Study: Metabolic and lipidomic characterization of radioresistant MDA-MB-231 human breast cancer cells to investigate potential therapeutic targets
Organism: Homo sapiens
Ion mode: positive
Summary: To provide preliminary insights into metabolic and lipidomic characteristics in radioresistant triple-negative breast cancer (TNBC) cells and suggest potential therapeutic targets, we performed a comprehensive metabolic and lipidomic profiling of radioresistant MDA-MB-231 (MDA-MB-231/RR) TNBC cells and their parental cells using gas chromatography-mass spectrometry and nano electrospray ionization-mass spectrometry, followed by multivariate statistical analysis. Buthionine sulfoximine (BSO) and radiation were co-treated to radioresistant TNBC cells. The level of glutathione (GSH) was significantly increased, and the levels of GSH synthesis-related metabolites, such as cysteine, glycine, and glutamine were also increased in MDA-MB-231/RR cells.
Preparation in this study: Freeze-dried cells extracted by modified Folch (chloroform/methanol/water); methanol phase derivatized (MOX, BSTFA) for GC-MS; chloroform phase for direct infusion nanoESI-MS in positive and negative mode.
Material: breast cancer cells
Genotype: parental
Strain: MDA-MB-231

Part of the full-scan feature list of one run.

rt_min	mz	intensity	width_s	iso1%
1.88	783.4	2.5e4	4	-
1.88	1043.5	2.2e4	2	-
1.88	809.0	2.1e4	5	-
1.88	1043.8	2.0e4	4	-
1.88	1032.2	1.9e4	3	-
1.88	823.4	1.9e4	13	-
1.88	641.3	1.9e4	1	-
1.88	840.6	1.9e4	6	-
1.88	1042.1	1.8e4	10	76
1.88	611.8	1.8e4	7	-
1.88	791.4	1.7e4	3	-
1.88	813.6	1.7e4	5	-
1.88	706.5	2.7e4	7	-
1.88	1035.8	2.2e4	4	-
1.88	687.4	2.1e4	10	-
1.88	796.6	3.2e4	5	-
1.88	595.3	3.0e4	2	-
1.88	690.4	1.9e4	4	-
1.88	794.6	1.8e4	7	-
1.88	778.3	1.7e4	3	-
1.89	820.6	2.9e4	3	-
1.89	1037.5	2.6e4	6	-
1.89	1169.5	1.9e4	4	-
1.89	594.6	3.3e4	4	-
1.89	718.5	2.6e4	7	-
1.89	833.1	2.5e4	4	-
1.89	1086.5	2.3e4	3	-
1.89	533.4	1.9e4	2	-
1.89	607.2	1.8e4	1	-
1.89	686.4	1.8e4	4	-
1.89	623.1	1.8e4	3	-
1.89	1056.1	1.8e4	3	-
1.89	617.0	1.7e4	8	-
1.89	564.5	2.5e4	2	-
1.89	1026.4	2.3e4	2	-
1.89	504.5	2.0e4	4	-
1.89	944.1	1.8e4	2	-
1.89	822.8	1.7e4	1	-
1.89	735.4	2.3e4	4	-
1.89	833.5	2.1e4	12	-
1.89	1155.5	2.0e4	4	-
1.89	822.2	1.7e4	3	-
1.89	985.5	2.6e4	6	-
1.89	810.1	1.9e4	4	-
1.89	686.1	1.9e4	4	-
1.89	772.6	1.9e4	4	-
1.90	768.4	3.0e4	2	56
1.90	896.1	2.7e4	5	69
1.90	1168.4	2.5e4	6	-
1.90	703.5	2.1e4	5	-
1.90	1015.2	2.1e4	3	60
1.90	943.8	1.7e4	4	82
1.90	1027.7	1.7e4	3	-
1.90	1058.4	1.6e4	2	-
1.90	816.1	2.6e4	2	-
1.90	806.3	2.4e4	6	-
1.90	1168.3	2.1e4	8	-
1.90	687.6	1.7e4	2	-
1.90	611.3	3.1e4	4	-
1.90	810.7	2.2e4	4	-
1.90	1060.2	2.0e4	1	-
1.90	615.1	1.8e4	7	-
1.90	677.0	1.6e4	3	67
1.90	759.9	3.5e4	2	-
1.90	796.5	2.4e4	6	-
1.90	610.2	2.2e4	1	-
1.90	1033.8	2.1e4	8	-
1.90	598.9	2.1e4	5	-
1.90	805.8	1.8e4	3	-
1.90	776.1	1.7e4	8	72
1.90	902.9	1.7e4	1	-
1.90	777.0	1.6e4	2	-
1.90	758.1	3.6e4	2	-
1.90	532.1	3.1e4	4	-
1.90	578.3	3.1e4	6	-
1.90	1014.4	3.0e4	5	-
1.90	762.8	2.6e4	2	-
1.90	706.6	2.4e4	5	-
1.90	598.6	1.8e4	8	-
1.91	1036.7	2.7e4	4	-
1.91	774.6	2.3e4	2	-
1.91	790.8	2.2e4	5	78
1.91	1039.5	1.7e4	6	-
1.91	768.6	2.8e4	7	-
1.91	896.8	2.2e4	3	55
1.91	812.6	2.1e4	9	-
1.91	836.5	1.9e4	13	-
1.91	504.7	1.9e4	3	-
1.91	721.6	1.8e4	2	-
1.91	897.6	1.7e4	2	-
1.91	680.3	1.8e4	5	-
1.91	1070.7	1.7e4	2	-
1.91	1008.9	2.5e4	5	-
1.91	625.0	1.9e4	3	-
1.91	563.9	1.7e4	1	-
1.91	807.9	1.7e4	3	-
1.91	577.2	2.6e4	5	-
1.91	813.6	1.7e4	3	-
1.91	705.6	1.7e4	1	-
1.92	704.3	1.9e4	4	-
